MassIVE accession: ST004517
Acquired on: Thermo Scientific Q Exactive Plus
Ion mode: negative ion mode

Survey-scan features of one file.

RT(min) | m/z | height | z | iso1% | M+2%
0.84 | 314.1359 | 4.6e5 | - | - | -
0.84 | 232.0828 | 4.6e5 | - | - | -
0.84 | 150.0423 | 4.5e5 | - | - | -
0.84 | 591.1780 | 4.5e5 | - | - | -
0.84 | 319.0790 | 4.4e5 | - | - | -
0.84 | 224.0236 | 4.2e5 | - | - | -
0.84 | 264.1089 | 4.2e5 | - | - | -
0.84 | 470.1519 | 4.2e5 | - | - | -
0.84 | 429.1257 | 4.1e5 | - | - | -
0.84 | 242.0783 | 4.1e5 | - | - | -
0.84 | 305.0884 | 4.1e5 | - | - | -
0.84 | 317.0993 | 4.0e5 | - | - | -
0.84 | 311.0989 | 3.7e5 | - | - | -
0.84 | 203.0202 | 3.7e5 | - | - | -
0.84 | 442.1571 | 3.7e5 | - | - | -
0.84 | 300.0848 | 3.6e5 | - | - | -
0.84 | 401.1309 | 3.6e5 | - | - | -
0.84 | 229.0470 | 3.6e5 | - | - | -
0.84 | 262.0933 | 3.4e5 | - | - | -
0.84 | 325.0782 | 3.1e5 | - | - | -
0.84 | 178.0181 | 3.0e5 | - | - | -
0.84 | 340.1253 | 2.6e5 | - | - | -
0.84 | 286.0683 | 2.6e5 | - | - | -
0.84 | 94.0298 | 2.6e5 | - | - | -
0.84 | 343.1263 | 2.5e5 | - | - | -
0.84 | 347.1095 | 2.5e5 | - | - | -
0.84 | 259.0938 | 2.2e5 | - | - | -
0.84 | 426.1259 | 2.1e5 | - | - | -
0.84 | 460.1679 | 2.1e5 | - | - | -
0.84 | 242.0253 | 1.8e5 | - | - | -
0.85 | 218.0672 | 9.5e5 | - | - | -
0.85 | 246.0620 | 9.1e5 | - | - | -
0.85 | 159.0300 | 7.9e5 | - | - | -
0.85 | 230.0671 | 6.5e5 | - | - | -
0.85 | 225.0522 | 3.6e5 | - | - | -
0.85 | 213.1247 | 3.6e5 | - | - | -
0.85 | 201.0520 | 3.5e5 | - | - | -
0.85 | 138.0197 | 3.1e5 | - | - | -
0.85 | 351.0936 | 3.1e5 | - | - | -
0.85 | 332.0988 | 2.8e5 | - | - | -
0.85 | 144.0667 | 2.7e5 | - | - | -
0.85 | 223.0285 | 2.5e5 | - | - | -
0.87 | 189.0408 | 8.6e5 | - | - | -
0.87 | 324.0937 | 5.1e5 | - | - | -
0.87 | 222.0408 | 2.4e5 | - | - | -
0.88 | 185.0457 | 8.9e5 | - | - | -
0.88 | 205.0719 | 8.2e5 | - | - | -
0.88 | 158.9787 | 5.0e5 | - | - | -
0.88 | 310.1146 | 4.2e5 | - | - | -
0.89 | 277.1195 | 3.0e5 | - | - | -
0.89 | 277.0601 | 2.6e5 | - | - | -
0.89 | 204.0338 | 1.9e5 | - | - | -
0.89 | 195.0336 | 1.5e5 | - | - | -
0.90 | 179.0022 | 7.8e5 | - | - | -
0.90 | 287.0887 | 7.3e5 | - | - | -
0.90 | 333.0764 | 7.1e5 | - | - | -
0.90 | 200.0566 | 7.1e5 | - | - | -
0.90 | 241.0833 | 4.8e5 | - | - | -
0.90 | 216.0878 | 3.9e5 | - | - | -
0.90 | 215.1403 | 3.7e5 | - | - | -
0.90 | 170.0460 | 3.1e5 | - | - | -
0.90 | 194.0494 | 2.5e5 | - | - | -
0.90 | 224.0567 | 1.0e5 | - | - | -
0.90 | 154.0511 | 9.6e4 | - | - | -
0.92 | 130.0510 | 6.7e5 | - | - | -
0.92 | 303.0835 | 6.4e5 | - | - | -
0.92 | 184.9944 | 4.3e5 | - | - | -
0.92 | 214.0724 | 4.1e5 | - | - | -
0.92 | 185.0094 | 3.9e5 | - | - | -
0.92 | 147.0664 | 3.7e5 | - | - | -
0.92 | 359.1100 | 3.6e5 | - | - | -
0.92 | 211.0726 | 3.5e5 | - | - | -
0.92 | 122.0248 | 3.4e5 | - | - | -
0.92 | 302.0282 | 3.2e5 | - | - | -
0.92 | 361.0894 | 3.1e5 | - | - | -
0.92 | 322.0781 | 2.7e5 | - | - | -
0.92 | 200.9809 | 2.5e5 | - | - | -
0.92 | 190.9521 | 2.3e5 | - | - | -
0.92 | 350.0486 | 2.1e5 | - | - | -
0.92 | 302.0519 | 1.9e5 | - | - | -
0.92 | 244.0464 | 1.8e5 | - | - | -
0.92 | 147.0253 | 1.7e5 | - | - | -
0.92 | 187.0250 | 1.5e5 | - | - | -
0.92 | 288.9969 | 1.5e5 | - | - | -
0.92 | 212.0567 | 1.5e5 | - | - | -
0.92 | 288.0730 | 1.4e5 | - | - | -
0.92 | 328.1518 | 1.2e5 | - | - | -
0.92 | 358.0546 | 1.1e5 | - | - | -
0.92 | 262.0394 | 8.5e4 | - | - | -
0.92 | 283.0939 | 7.7e4 | - | - | -
0.93 | 297.0829 | 8.2e5 | - | - | -
0.93 | 239.0676 | 6.4e5 | - | - | -
0.93 | 157.0507 | 6.2e5 | - | - | -
0.93 | 188.0930 | 5.8e5 | - | - | -
0.93 | 200.9720 | 3.2e5 | - | - | -
0.93 | 303.0125 | 3.1e5 | - | - | -
0.93 | 318.9986 | 2.6e5 | - | - | -
0.93 | 253.0833 | 2.5e5 | - | - | -
0.93 | 439.1095 | 2.3e5 | - | - | -
0.93 | 288.0129 | 1.8e5 | - | - | -
